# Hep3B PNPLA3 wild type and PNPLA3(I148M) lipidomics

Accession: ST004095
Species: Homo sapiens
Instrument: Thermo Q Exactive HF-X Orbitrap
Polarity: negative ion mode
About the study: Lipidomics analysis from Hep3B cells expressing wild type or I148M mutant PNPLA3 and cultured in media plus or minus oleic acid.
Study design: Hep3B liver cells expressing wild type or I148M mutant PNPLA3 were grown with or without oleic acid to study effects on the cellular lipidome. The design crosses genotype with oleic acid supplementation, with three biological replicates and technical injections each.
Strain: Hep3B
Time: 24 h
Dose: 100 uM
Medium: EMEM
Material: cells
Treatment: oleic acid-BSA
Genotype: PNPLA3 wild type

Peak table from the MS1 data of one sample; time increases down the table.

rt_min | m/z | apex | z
12.46 | 946.5802 | 2.7e5 | 1
12.46 | 762.5658 | 2.2e5 | 1
12.46 | 914.5354 | 2.1e5 | -
12.48 | 1509.1567 | 2.4e5 | 1
12.48 | 1614.1621 | 1.8e5 | -
12.48 | 717.5281 | 1.5e5 | -
12.49 | 1606.1214 | 3.0e5 | -
12.49 | 909.5242 | 1.8e5 | -
12.51 | 1638.1677 | 2.3e5 | 1
12.54 | 784.9291 | 3.0e5 | -
12.54 | 772.2690 | 2.1e5 | -
12.55 | 806.4941 | 3.3e5 | -
12.55 | 744.5935 | 2.7e5 | -
12.58 | 819.5637 | 3.4e5 | -
12.58 | 918.5549 | 3.0e5 | -
12.61 | 875.5697 | 2.9e5 | -
12.61 | 201.3999 | 2.7e5 | -
12.62 | 940.5504 | 2.8e5 | -
12.62 | 302.8288 | 2.8e5 | -
12.64 | 744.5178 | 2.9e5 | -
12.67 | 830.7647 | 3.0e5 | -
12.68 | 837.6544 | 2.9e5 | -
12.68 | 207.9040 | 2.6e5 | -
12.69 | 944.5733 | 2.3e5 | -
12.71 | 822.5640 | 3.1e5 | -
12.71 | 937.6092 | 2.8e5 | -
12.71 | 302.8332 | 2.0e5 | -
12.72 | 207.8985 | 2.9e5 | -
12.74 | 966.5649 | 2.7e5 | -
12.74 | 916.6303 | 2.1e5 | -
12.74 | 439.4149 | 2.0e5 | -
12.74 | 848.5875 | 2.0e5 | -
12.75 | 748.5266 | 3.0e5 | -
12.75 | 804.1430 | 2.5e5 | -
12.77 | 1571.1064 | 2.2e5 | -
12.77 | 716.8874 | 1.7e5 | -
12.78 | 847.5829 | 3.2e5 | -
12.80 | 710.9678 | 2.1e5 | -
12.81 | 1649.1591 | 2.1e5 | 1
12.82 | 1641.1857 | 3.1e5 | -
12.84 | 846.4798 | 1.6e5 | -
12.87 | 1596.1209 | 2.7e5 | 1
12.88 | 749.4878 | 3.0e5 | -
12.88 | 737.6707 | 2.9e5 | -
12.88 | 473.2828 | 2.0e5 | -
12.88 | 773.5880 | 1.8e5 | -
12.90 | 281.2489 | 2.5e5 | -
12.90 | 854.6401 | 2.4e5 | -
12.90 | 701.5837 | 2.1e5 | -
12.91 | 1009.9044 | 2.3e5 | -
12.92 | 1508.0677 | 3.0e5 | 1
12.92 | 248.9730 | 1.3e5 | -
12.94 | 743.1805 | 3.4e5 | -
12.94 | 742.3954 | 3.0e5 | -
12.94 | 1174.2926 | 1.9e5 | -
12.95 | 1538.1023 | 3.1e5 | -
12.95 | 826.5005 | 2.5e5 | -
12.97 | 818.5943 | 2.8e5 | -
12.97 | 922.5797 | 2.7e5 | -
12.97 | 1044.8554 | 2.1e5 | -
12.98 | 1533.0864 | 2.6e5 | -
13.01 | 799.6089 | 2.1e5 | -
13.03 | 850.5010 | 3.0e5 | -
13.04 | 1621.1192 | 1.6e5 | -
13.06 | 766.7147 | 2.6e5 | -
13.06 | 701.5128 | 1.8e5 | -
13.06 | 664.5141 | 1.7e5 | -
13.06 | 1353.8247 | 1.4e5 | -
13.07 | 801.5645 | 2.4e5 | -
13.07 | 481.3317 | 2.1e5 | -
13.07 | 222.8777 | 1.1e5 | -
13.08 | 766.9508 | 2.2e5 | -
13.08 | 649.5139 | 2.0e5 | -
13.08 | 439.4155 | 2.0e5 | -
13.08 | 1574.1367 | 1.7e5 | -
13.08 | 772.5751 | 9.7e4 | -
13.10 | 584.5257 | 3.2e5 | 1
13.10 | 760.3976 | 2.1e5 | -
13.12 | 857.5339 | 1.2e5 | -
13.12 | 785.5145 | 8.2e4 | -
13.12 | 294.1793 | 5.9e4 | -
13.13 | 873.4999 | 1.1e5 | -
13.13 | 922.5127 | 1.0e5 | -
13.13 | 878.5898 | 1.0e5 | -
13.13 | 236.1049 | 8.2e4 | -
13.14 | 1327.8096 | 1.5e5 | 1
13.14 | 1591.1693 | 1.4e5 | -
13.14 | 1617.1853 | 1.3e5 | -
13.14 | 928.5300 | 8.6e4 | -
13.14 | 823.6601 | 7.2e4 | -
13.14 | 764.5346 | 6.3e4 | -
13.16 | 830.4997 | 1.5e5 | 1
13.16 | 934.5341 | 1.1e5 | -
13.16 | 874.5703 | 9.4e4 | -
13.16 | 866.5820 | 9.2e4 | -
13.16 | 837.6129 | 7.1e4 | -
13.16 | 843.5391 | 6.6e4 | -
13.16 | 830.1678 | 5.8e4 | -
13.16 | 207.6531 | 5.5e4 | -
13.16 | 795.0413 | 5.3e4 | -
13.17 | 777.6116 | 1.8e5 | 1
13.17 | 804.6643 | 9.6e4 | -
13.17 | 914.5516 | 8.6e4 | -
13.17 | 941.5551 | 8.4e4 | -
13.17 | 1140.7256 | 7.9e4 | -
13.17 | 805.6252 | 7.2e4 | -
13.17 | 1564.1530 | 6.1e4 | 1
13.17 | 776.5975 | 5.5e4 | -
13.19 | 666.5101 | 7.6e4 | -
13.19 | 248.9525 | 5.0e4 | -
13.19 | 474.2862 | 4.1e4 | -
13.20 | 838.5970 | 9.3e4 | -
13.20 | 904.5276 | 6.5e4 | -
13.20 | 945.5754 | 6.0e4 | -
13.20 | 297.2432 | 5.4e4 | -
13.22 | 900.5843 | 1.9e5 | -
13.22 | 704.5230 | 1.3e5 | 1
13.22 | 879.5950 | 7.6e4 | -
13.22 | 846.5478 | 7.0e4 | -
13.22 | 804.6469 | 6.5e4 | -
13.22 | 1532.0838 | 6.0e4 | -
13.23 | 732.5463 | 1.3e5 | -
13.23 | 297.1528 | 7.8e4 | -
13.25 | 940.5501 | 1.3e5 | -
13.25 | 940.4853 | 8.0e4 | 1
13.25 | 1503.1175 | 8.0e4 | 1
13.25 | 742.9216 | 5.6e4 | -
13.26 | 863.5656 | 1.6e5 | -
13.26 | 742.6194 | 1.4e5 | -
13.26 | 946.5007 | 1.1e5 | 1
13.26 | 826.5008 | 8.3e4 | -
13.26 | 211.0971 | 5.4e4 | -
13.26 | 982.5388 | 4.0e4 | -
13.27 | 1379.8412 | 3.3e5 | 1
13.27 | 878.5138 | 2.5e5 | 1
13.27 | 750.5451 | 1.7e5 | -
13.27 | 742.4616 | 1.3e5 | -
13.27 | 967.5684 | 1.2e5 | -
13.27 | 468.4501 | 9.3e4 | -
13.27 | 944.5719 | 8.5e4 | -
13.27 | 804.4884 | 7.9e4 | -
13.27 | 1596.1196 | 7.8e4 | -
13.27 | 1487.0878 | 5.5e4 | -
13.27 | 742.6370 | 5.2e4 | -
13.27 | 748.6171 | 4.9e4 | -
13.27 | 727.6010 | 3.7e4 | -
13.29 | 746.5539 | 8.7e4 | -
13.29 | 1530.1361 | 7.7e4 | -
13.29 | 411.3842 | 6.7e4 | -
13.29 | 736.6786 | 5.6e4 | -
13.29 | 748.4730 | 4.8e4 | -
13.29 | 484.4452 | 3.9e4 | -
13.29 | 362.8754 | 3.6e4 | -
13.29 | 841.6252 | 3.6e4 | -
13.29 | 716.6175 | 3.5e4 | -
13.31 | 960.5503 | 1.6e5 | -
13.31 | 214.4382 | 8.3e4 | -
13.31 | 1028.5365 | 7.4e4 | 1
13.31 | 356.1438 | 4.2e4 | -
13.31 | 271.2279 | 3.9e4 | -
13.31 | 831.1624 | 3.8e4 | -
13.32 | 801.5737 | 3.1e5 | -
13.32 | 839.5621 | 9.2e4 | -
13.32 | 1008.5382 | 6.0e4 | -
13.32 | 860.5475 | 4.0e4 | -
13.33 | 915.5983 | 2.9e5 | 1
13.33 | 966.5655 | 2.0e5 | -
13.33 | 1034.5530 | 7.7e4 | -
13.33 | 888.5400 | 5.6e4 | -
13.33 | 968.5723 | 4.7e4 | -
13.33 | 1096.5229 | 4.0e4 | -
13.33 | 898.5263 | 3.6e4 | -
13.35 | 853.6441 | 1.9e5 | 1
13.35 | 840.5753 | 1.7e5 | 1
13.35 | 800.5615 | 9.8e4 | -
13.35 | 901.5843 | 9.5e4 | -
13.35 | 230.9858 | 4.3e4 | -
13.36 | 686.5734 | 6.5e4 | -
13.36 | 830.1410 | 4.7e4 | -
13.36 | 1004.6909 | 4.3e4 | -
13.36 | 848.5867 | 3.5e4 | -
13.38 | 957.5689 | 2.7e5 | 1
13.38 | 862.5973 | 2.2e5 | 1
13.38 | 811.5784 | 9.7e4 | -
13.38 | 843.5934 | 9.4e4 | -
13.38 | 1025.5559 | 6.9e4 | -
13.38 | 227.0921 | 4.7e4 | -
13.38 | 800.6106 | 4.1e4 | -
13.38 | 690.5315 | 4.0e4 | -
13.39 | 483.4416 | 9.2e4 | -
13.39 | 1035.5576 | 5.6e4 | -
13.39 | 910.5191 | 4.9e4 | -
13.39 | 315.2538 | 4.5e4 | -
13.41 | 1277.8087 | 3.4e5 | 1
13.41 | 777.6371 | 1.6e5 | 1
13.41 | 737.5803 | 6.4e4 | -
13.42 | 873.6700 | 8.9e4 | -
13.42 | 791.6181 | 5.5e4 | -
13.42 | 851.5640 | 3.6e4 | -
13.44 | 842.5334 | 1.4e5 | 1
13.44 | 822.5274 | 8.1e4 | 1
13.44 | 827.5912 | 6.4e4 | -
13.44 | 1383.8347 | 4.1e4 | -
13.44 | 667.5135 | 3.6e4 | -
13.45 | 924.5941 | 1.8e5 | -
13.45 | 842.5903 | 1.4e5 | -
13.45 | 1104.7377 | 3.6e4 | -
13.45 | 926.6018 | 3.5e4 | -
13.47 | 743.5910 | 4.3e4 | -
13.47 | 1218.7319 | 4.0e4 | 1
13.48 | 1353.8247 | 2.5e5 | 1
13.48 | 1421.8117 | 4.2e4 | -
13.48 | 874.6734 | 3.9e4 | -
13.51 | 789.6127 | 3.2e5 | 1
13.51 | 1030.7044 | 2.9e5 | 1
13.51 | 244.9851 | 1.3e5 | -
13.51 | 1192.7595 | 7.6e4 | 1
13.51 | 1166.7422 | 4.2e4 | -
13.51 | 849.5463 | 3.5e4 | -
13.53 | 904.6193 | 2.4e5 | 1
13.56 | 704.5236 | 2.8e5 | 1
13.56 | 860.5626 | 1.4e5 | 1
13.56 | 655.4964 | 8.3e4 | 1
13.56 | 723.4870 | 5.1e4 | -
13.56 | 277.1443 | 3.5e4 | -
13.59 | 877.5819 | 8.2e4 | -
13.59 | 344.9789 | 7.3e4 | -
13.60 | 1066.6721 | 2.7e5 | 1
13.60 | 674.5133 | 1.1e5 | 1
13.62 | 824.5420 | 2.0e5 | 1
13.62 | 862.5571 | 1.4e5 | 1
13.62 | 1251.7940 | 9.2e4 | 1
13.62 | 687.5213 | 7.4e4 | 1
13.62 | 892.5311 | 5.7e4 | -
13.62 | 930.5446 | 4.2e4 | -
13.62 | 267.0098 | 3.7e4 | -
13.63 | 841.6468 | 2.1e5 | -
13.63 | 610.5407 | 6.6e4 | -
13.63 | 242.9944 | 4.0e4 | -
13.65 | 860.5439 | 2.2e5 | 1
13.65 | 241.9959 | 7.8e4 | -
13.65 | 966.5008 | 7.7e4 | -
13.65 | 636.5190 | 6.9e4 | -
13.65 | 1179.7712 | 6.7e4 | -
13.65 | 948.5495 | 5.2e4 | -
13.65 | 1022.5532 | 4.9e4 | -
13.65 | 922.5173 | 4.3e4 | -
13.65 | 928.4848 | 3.8e4 | -
13.65 | 845.6582 | 3.8e4 | -
13.65 | 682.5164 | 3.8e4 | -
13.66 | 798.5270 | 3.2e5 | 1
13.66 | 887.5831 | 2.0e5 | -
13.66 | 874.6089 | 1.2e5 | 1
13.66 | 882.5430 | 7.3e4 | 1
13.66 | 1538.1160 | 6.4e4 | 1
13.66 | 768.9426 | 5.9e4 | -
13.66 | 762.3838 | 5.3e4 | -
13.66 | 784.5871 | 5.3e4 | -
13.66 | 928.5317 | 5.2e4 | -
13.66 | 774.8027 | 5.0e4 | -
13.66 | 1554.1423 | 3.8e4 | -
13.68 | 904.5301 | 2.5e5 | 1
13.68 | 898.5146 | 2.0e5 | 1
13.68 | 912.5954 | 1.4e5 | 1
13.68 | 972.5177 | 9.8e4 | 1
13.68 | 866.5160 | 9.5e4 | 1
13.68 | 214.4358 | 8.6e4 | -
13.68 | 852.5156 | 7.0e4 | 1
13.68 | 1542.1461 | 6.3e4 | 1
13.68 | 1528.1306 | 5.1e4 | 1
13.68 | 1244.7510 | 4.8e4 | 1
13.68 | 809.5683 | 4.5e4 | -
13.69 | 842.6477 | 1.1e5 | 1
13.69 | 925.5986 | 1.1e5 | -
13.69 | 860.4970 | 5.2e4 | 1
13.69 | 1034.4882 | 5.0e4 | -
13.69 | 1040.5050 | 4.6e4 | -
13.71 | 980.5824 | 4.7e4 | -
13.71 | 800.5332 | 3.7e4 | -
13.72 | 954.5676 | 1.2e5 | 1
13.72 | 859.6201 | 9.2e4 | -
13.72 | 967.5042 | 4.2e4 | -
13.72 | 655.4958 | 3.9e4 | -
13.72 | 265.1478 | 3.6e4 | -
13.74 | 992.5815 | 5.1e4 | -
13.74 | 215.0920 | 4.1e4 | -
13.75 | 250.9644 | 4.6e4 | -
13.75 | 949.5530 | 3.9e4 | -
13.77 | 793.5797 | 3.2e5 | -
13.77 | 681.5114 | 9.2e4 | -
13.77 | 888.5807 | 7.5e4 | -
13.77 | 637.5046 | 7.1e4 | -
13.77 | 808.5755 | 6.1e4 | -
13.77 | 950.6086 | 6.0e4 | 1
13.77 | 870.6058 | 4.0e4 | -
13.77 | 510.4970 | 3.8e4 | -
13.78 | 749.4993 | 7.8e4 | -
13.78 | 988.6945 | 4.0e4 | 1
13.78 | 894.6232 | 3.7e4 | -
13.78 | 409.3112 | 3.6e4 | -
13.80 | 1367.8395 | 1.3e5 | 1
13.80 | 903.5992 | 7.7e4 | 1
13.81 | 1261.8138 | 1.4e5 | 1
13.81 | 886.5207 | 3.6e4 | -
13.83 | 818.5361 | 6.6e4 | 1
13.83 | 1040.6553 | 4.5e4 | -
13.84 | 1180.7574 | 1.1e5 | 1
13.84 | 818.5237 | 6.6e4 | 1
13.84 | 242.9943 | 4.1e4 | -
13.85 | 212.9787 | 3.0e5 | 1
13.85 | 662.5341 | 6.4e4 | -
13.85 | 333.0952 | 3.6e4 | -
13.87 | 838.5970 | 2.0e5 | 1
13.87 | 891.6810 | 9.1e4 | 1
13.87 | 1247.3096 | 6.9e4 | -
13.89 | 1014.7101 | 2.1e5 | 1
13.89 | 1176.7622 | 1.3e5 | -
13.89 | 594.5468 | 1.1e5 | 1
13.89 | 1248.3096 | 8.9e4 | 1
13.89 | 1399.8669 | 7.5e4 | 1
13.89 | 1315.2959 | 5.5e4 | 1
13.89 | 962.6785 | 5.4e4 | -
13.89 | 223.0280 | 4.4e4 | -
13.89 | 313.0783 | 3.6e4 | -
13.90 | 840.5741 | 2.5e5 | 1
13.90 | 864.6131 | 1.6e5 | -
13.90 | 848.5424 | 1.5e5 | 1
13.90 | 866.5884 | 1.5e5 | 1
13.90 | 704.5458 | 6.7e4 | -
13.90 | 724.5195 | 5.8e4 | 1
13.90 | 1218.7331 | 5.1e4 | 1
13.90 | 916.5299 | 4.2e4 | -
13.90 | 1178.7685 | 3.5e4 | -
13.92 | 564.5356 | 2.5e5 | 1
13.92 | 600.5127 | 2.3e5 | 1
13.92 | 627.5318 | 1.5e5 | 1
13.93 | 868.6066 | 1.6e5 | 1
13.93 | 783.5725 | 1.5e5 | -
13.93 | 636.5577 | 1.1e5 | 1
13.93 | 888.6769 | 4.9e4 | 1
13.93 | 452.9227 | 4.1e4 | -
13.95 | 705.5486 | 3.9e4 | -
13.95 | 703.5476 | 3.8e4 | -
13.98 | 707.5281 | 5.3e4 | 1
13.98 | 1277.8097 | 4.2e4 | 1
13.99 | 384.9352 | 1.5e5 | -
13.99 | 865.6178 | 8.9e4 | -
13.99 | 1212.7833 | 4.8e4 | 1
13.99 | 775.5146 | 4.8e4 | -
14.01 | 1050.6767 | 3.1e5 | 1
14.01 | 329.0324 | 1.8e5 | -
14.01 | 228.9053 | 1.2e5 | -
14.01 | 232.9862 | 1.0e5 | -
14.01 | 715.5288 | 6.2e4 | -
14.01 | 314.1121 | 4.2e4 | -
14.02 | 271.0159 | 1.7e5 | -
14.02 | 316.9477 | 8.1e4 | -
14.02 | 275.0762 | 3.9e4 | -
14.02 | 520.9100 | 3.8e4 | -
14.04 | 1235.7985 | 1.8e5 | 1
14.04 | 653.5839 | 7.3e4 | 1
14.04 | 721.5724 | 6.0e4 | -
14.04 | 858.5799 | 5.4e4 | -
14.04 | 216.8792 | 5.3e4 | -
14.04 | 514.8930 | 3.5e4 | -
14.06 | 828.5749 | 2.0e5 | -
14.06 | 868.6531 | 9.3e4 | 1
14.06 | 212.9104 | 8.6e4 | -
14.06 | 236.9297 | 7.1e4 | -
14.06 | 378.9182 | 6.7e4 | -
14.06 | 220.8770 | 5.9e4 | -
14.06 | 1341.8240 | 5.2e4 | 1
14.06 | 204.9399 | 5.1e4 | -
14.06 | 741.5431 | 5.1e4 | -
14.06 | 359.0709 | 4.6e4 | -
14.06 | 929.6133 | 3.6e4 | -
14.06 | 1497.9038 | 3.5e4 | 1
14.07 | 299.9189 | 1.3e5 | -
14.07 | 300.0964 | 1.2e5 | -
14.07 | 904.6194 | 9.9e4 | 1
14.07 | 777.5489 | 7.1e4 | -
14.07 | 719.5856 | 6.7e4 | 1
14.07 | 1159.7196 | 5.0e4 | -
14.08 | 862.6084 | 2.0e5 | 1
14.08 | 816.6123 | 1.3e5 | -
14.08 | 718.5392 | 7.1e4 | 1
14.08 | 446.9053 | 5.1e4 | -
14.08 | 430.0689 | 3.6e4 | -
14.10 | 988.6938 | 1.2e5 | 1
14.10 | 264.9343 | 7.1e4 | -
14.10 | 219.8782 | 5.5e4 | -
14.10 | 629.4433 | 4.6e4 | -
14.10 | 224.8799 | 3.7e4 | -
14.12 | 249.9635 | 2.5e5 | -
14.12 | 776.5458 | 1.5e5 | -
14.12 | 753.5766 | 1.5e5 | 1
14.12 | 930.5465 | 1.4e5 | 1
14.12 | 735.5823 | 1.3e5 | 1
14.12 | 859.5829 | 1.3e5 | 1
14.12 | 870.6211 | 9.6e4 | -
